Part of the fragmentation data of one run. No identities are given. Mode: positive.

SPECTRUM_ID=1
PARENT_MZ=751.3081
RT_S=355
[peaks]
123.0381: 532, 138.0569: 646, 182.9038: 731, 282.1484: 589, 336.2367: 883,
337.1038: 3210, 337.2271: 656, 355.2008: 617, 394.2003: 617, 411.1858: 684,
437.1917: 10000, 438.1948: 3391, 439.2003: 1083, 735.1068: 541

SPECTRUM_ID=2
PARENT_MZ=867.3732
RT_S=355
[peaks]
121.0310: 828, 203.0538: 698, 282.2820: 698, 313.2714: 804, 314.2799: 828,
437.1913: 2615, 438.1552: 710, 439.1901: 1420, 453.1657: 10000, 454.1735: 2510,
455.1731: 970, 456.1634: 698, 530.1642: 710, 605.5677: 970

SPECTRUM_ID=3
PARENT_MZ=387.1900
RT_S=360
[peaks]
95.0884: 1733, 97.0641: 1395, 117.0190: 1459, 119.0881: 1459, 133.1059: 1501,
147.1189: 2346, 175.0125: 10000, 175.0403: 1459, 199.0373: 1522, 227.0427: 2094,
231.0700: 2410, 275.0645: 1649, 326.7755: 1586, 331.1302: 4292

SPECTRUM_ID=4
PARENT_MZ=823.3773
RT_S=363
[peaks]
184.0718: 1405, 250.8420: 682, 282.1689: 695, 282.8372: 737, 301.3035: 709,
407.1911: 723, 411.1785: 737, 436.8546: 959, 437.1922: 10000, 438.1907: 1849,
440.1891: 779, 453.1487: 779, 503.0923: 682, 628.2131: 848

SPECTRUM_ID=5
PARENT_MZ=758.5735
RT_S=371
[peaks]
135.0860: 747, 150.0708: 898, 184.0710: 10000, 299.0788: 785, 322.2712: 848,
344.3716: 785, 436.2155: 898, 437.1971: 1532, 445.2467: 747, 446.2247: 836,
447.1658: 848, 454.1629: 734, 506.9484: 709, 683.2468: 734

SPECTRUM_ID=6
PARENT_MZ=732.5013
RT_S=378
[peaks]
135.0797: 1622, 146.9841: 1647, 154.9981: 1479, 184.0721: 9951, 253.2502: 1456,
318.2965: 10000, 319.3021: 3364, 321.2291: 2244, 337.1065: 2959, 338.0991: 1479,
339.1307: 2029, 419.1865: 4343, 437.1904: 5347, 438.1882: 1814

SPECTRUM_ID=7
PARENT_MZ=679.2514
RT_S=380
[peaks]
337.0987: 4280, 338.1105: 1027, 339.1056: 493, 340.1705: 436, 363.1087: 464,
363.2527: 711, 365.1321: 10000, 366.1356: 2054, 367.1371: 795, 411.1375: 500,
437.1812: 1049, 444.3314: 584, 573.0742: 436, 642.0596: 443

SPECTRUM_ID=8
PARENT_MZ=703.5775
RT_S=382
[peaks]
119.0818: 1226, 169.1056: 1241, 184.0710: 10000, 185.0791: 2330, 221.1363: 923,
279.2314: 892, 291.1845: 1664, 365.1432: 1210, 412.0861: 983, 437.1891: 3359,
438.1973: 2603, 443.2434: 923, 516.8927: 1014, 660.2618: 923

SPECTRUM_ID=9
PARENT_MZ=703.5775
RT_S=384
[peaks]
104.1094: 728, 133.0626: 760, 184.0722: 10000, 185.0684: 966, 227.1303: 955,
281.1249: 934, 286.3102: 1575, 314.2652: 814, 337.1082: 1118, 365.1318: 988,
366.1351: 945, 379.1711: 717, 437.1833: 945, 438.1895: 977

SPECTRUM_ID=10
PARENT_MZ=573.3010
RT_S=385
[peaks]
104.1062: 475, 123.1110: 551, 155.0085: 3574, 172.1434: 498, 173.0127: 1048,
239.2393: 634, 313.2697: 10000, 314.2738: 2881, 335.0684: 513, 339.2766: 513,
401.2767: 732, 437.1810: 603, 527.0929: 505, 570.3934: 453

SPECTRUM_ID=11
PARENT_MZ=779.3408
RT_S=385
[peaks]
104.1066: 620, 113.1273: 611, 166.0379: 564, 184.0722: 630, 363.2305: 658,
365.1346: 10000, 366.1365: 1636, 367.2399: 940, 367.2916: 564, 436.1728: 686,
437.1904: 4868, 437.2556: 620, 438.1902: 677, 509.2368: 545

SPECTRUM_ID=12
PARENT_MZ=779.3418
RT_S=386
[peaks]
184.0701: 935, 241.1086: 674, 313.2577: 804, 334.2645: 722, 363.0866: 734,
363.2565: 698, 365.1343: 10000, 365.2368: 781, 365.2747: 687, 366.1323: 2639,
395.2735: 793, 437.1957: 6177, 438.1953: 1941, 507.3238: 959

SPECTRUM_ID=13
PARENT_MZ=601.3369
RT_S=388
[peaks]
109.0276: 1816, 155.0053: 4988, 187.1442: 1793, 252.2578: 1609, 282.2753: 2874,
300.2902: 1954, 301.0104: 2184, 307.2054: 1678, 317.0596: 1793, 339.2866: 2137,
341.3064: 10000, 342.3045: 3701, 365.1393: 2253, 450.3408: 1586

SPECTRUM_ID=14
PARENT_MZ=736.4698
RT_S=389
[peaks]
144.0753: 648, 184.0701: 4329, 184.1046: 747, 321.2449: 738, 322.2647: 1558,
365.1314: 1170, 366.1338: 738, 367.2529: 666, 395.2681: 1278, 425.1448: 774,
435.1803: 810, 437.1900: 10000, 438.1933: 2620, 493.7042: 630

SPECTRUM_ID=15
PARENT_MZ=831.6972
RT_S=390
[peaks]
146.9740: 709, 181.0906: 622, 184.0704: 10000, 184.1230: 764, 186.0952: 632,
282.2717: 970, 307.2775: 698, 317.0769: 665, 353.2847: 698, 437.1912: 1625,
438.2421: 753, 461.2593: 632, 502.2840: 731, 518.3279: 1996

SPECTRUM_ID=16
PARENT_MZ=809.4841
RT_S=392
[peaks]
54.0745: 386, 104.1110: 416, 112.0939: 429, 184.0712: 2052, 185.0811: 410,
201.1580: 563, 395.2747: 5352, 396.2749: 1207, 399.2061: 392, 435.1726: 527,
437.1918: 10000, 438.1984: 2400, 439.2000: 453, 560.1524: 398

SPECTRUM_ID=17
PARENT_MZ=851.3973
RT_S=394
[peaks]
149.1270: 1187, 159.1335: 1265, 184.0754: 2257, 339.2886: 1965, 363.1468: 1129,
395.2577: 1148, 398.8122: 1343, 437.1886: 10000, 437.5233: 1265, 438.2015: 2839,
449.8593: 1323, 451.3151: 1245, 479.1956: 1517, 479.2405: 2120

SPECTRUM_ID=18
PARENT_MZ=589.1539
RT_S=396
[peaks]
66.9490: 850, 99.0009: 797, 133.0853: 1674, 136.0232: 903, 166.0458: 890,
183.0171: 930, 217.1135: 1022, 327.2978: 1169, 365.1276: 2019, 391.1676: 956,
397.1312: 996, 551.1651: 943, 587.1566: 10000, 589.1498: 7437

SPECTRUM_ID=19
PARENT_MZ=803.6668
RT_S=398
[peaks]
184.0711: 10000, 185.0728: 2314, 195.9419: 744, 340.2992: 895, 342.2968: 757,
398.7486: 881, 408.1972: 757, 431.7870: 1005, 437.1739: 771, 476.2638: 992,
477.3751: 757, 582.3631: 909, 613.1216: 881, 626.1908: 854

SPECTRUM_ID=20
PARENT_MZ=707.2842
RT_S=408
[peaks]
184.0714: 6104, 185.0759: 1382, 186.0729: 820, 225.1159: 540, 297.2975: 473,
336.3330: 584, 365.1344: 10000, 366.1371: 2180, 367.1407: 1020, 407.1811: 1212,
408.1776: 547, 439.1690: 488, 480.3353: 503, 480.4137: 576

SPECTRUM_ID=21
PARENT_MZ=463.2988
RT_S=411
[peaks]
123.0141: 1345, 142.0896: 1326, 156.0690: 1248, 159.0710: 1169, 162.9501: 1384,
240.1495: 1287, 267.2053: 1306, 337.1735: 1189, 341.2830: 1617, 374.0166: 1267,
393.1951: 1287, 401.2472: 1345, 421.7997: 1150, 463.3025: 10000

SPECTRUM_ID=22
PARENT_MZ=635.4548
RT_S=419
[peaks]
184.0703: 5103, 242.2824: 1537, 335.2253: 2617, 337.1120: 1722, 337.2052: 7734,
355.2147: 10000, 356.2154: 2280, 357.1965: 1470, 365.1346: 8311, 366.1354: 2820,
367.1436: 1909, 525.1814: 3328, 581.2449: 4478, 582.2418: 3276

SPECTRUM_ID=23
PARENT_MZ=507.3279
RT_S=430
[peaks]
95.0919: 470, 129.1386: 369, 184.0718: 369, 194.9990: 504, 208.1393: 414,
245.1413: 409, 342.2971: 515, 367.3216: 392, 426.3356: 386, 444.2421: 403,
447.3124: 392, 461.2624: 532, 462.2685: 660, 507.3264: 10000

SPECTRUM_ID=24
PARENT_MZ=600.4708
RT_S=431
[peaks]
133.0830: 10000, 177.1104: 4087, 179.1052: 2303, 261.0380: 1453, 283.1732: 2947,
301.1327: 5767, 302.1476: 2096, 319.1634: 1826, 320.2187: 2386, 321.2401: 1847,
341.2942: 1785, 357.2392: 1453, 371.2089: 1764, 415.2530: 1805

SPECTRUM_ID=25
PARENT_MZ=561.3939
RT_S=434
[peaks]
129.0731: 881, 141.1482: 734, 164.9232: 895, 179.1033: 748, 184.0707: 1376,
259.0695: 748, 259.2872: 734, 273.1426: 814, 282.1323: 734, 286.3151: 881,
337.2115: 761, 359.1089: 988, 392.3758: 881, 561.4020: 10000

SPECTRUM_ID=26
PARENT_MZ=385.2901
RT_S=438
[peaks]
105.0707: 1060, 133.0834: 1109, 134.1128: 1539, 173.1284: 1556, 184.0702: 1076,
264.2794: 1208, 267.1505: 1109, 268.2980: 2351, 269.3078: 1672, 297.1704: 1060,
305.2298: 1357, 324.3249: 3459, 325.3311: 1572, 385.2911: 10000

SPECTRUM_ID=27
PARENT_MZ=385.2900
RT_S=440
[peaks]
97.1034: 1458, 120.0861: 1458, 160.1153: 1434, 173.1306: 1920, 184.0717: 2296,
193.1114: 1810, 200.1301: 1458, 250.2568: 1898, 268.2945: 1854, 279.2978: 1412,
324.3204: 2627, 325.3314: 1832, 339.1819: 1567, 385.2906: 10000

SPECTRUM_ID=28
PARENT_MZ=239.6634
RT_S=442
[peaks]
97.9911: 2566, 107.0902: 1307, 111.0798: 1039, 143.0733: 1086, 151.0870: 1008,
157.1010: 1197, 161.0985: 1606, 165.1008: 1559, 173.1299: 1874, 176.0813: 1102,
185.1365: 1008, 196.1162: 1055, 204.1143: 5527, 218.1311: 10000

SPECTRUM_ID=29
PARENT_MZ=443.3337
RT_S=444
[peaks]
119.0864: 1058, 149.0863: 1140, 205.1211: 896, 231.1449: 896, 257.1473: 1172,
296.2947: 896, 298.9931: 928, 303.2224: 1238, 311.2997: 912, 321.2102: 896,
348.2565: 896, 367.1405: 1042, 379.1716: 1026, 443.3376: 10000

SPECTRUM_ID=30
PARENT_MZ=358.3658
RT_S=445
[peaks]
102.0609: 1571, 119.0928: 1709, 121.0970: 1385, 132.1219: 1501, 133.0627: 1409,
133.1017: 1548, 149.0813: 1409, 159.1113: 2517, 166.0998: 1639, 184.0732: 2125,
251.1415: 1616, 253.2061: 1432, 340.3536: 2286, 358.3661: 10000

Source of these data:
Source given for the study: Homo sapiens
Instrument: maXis
Dose: pH 7
Dataset: WinCF pH Experiment Dec 2015
Tags: Cystic Fibrosis
Accession: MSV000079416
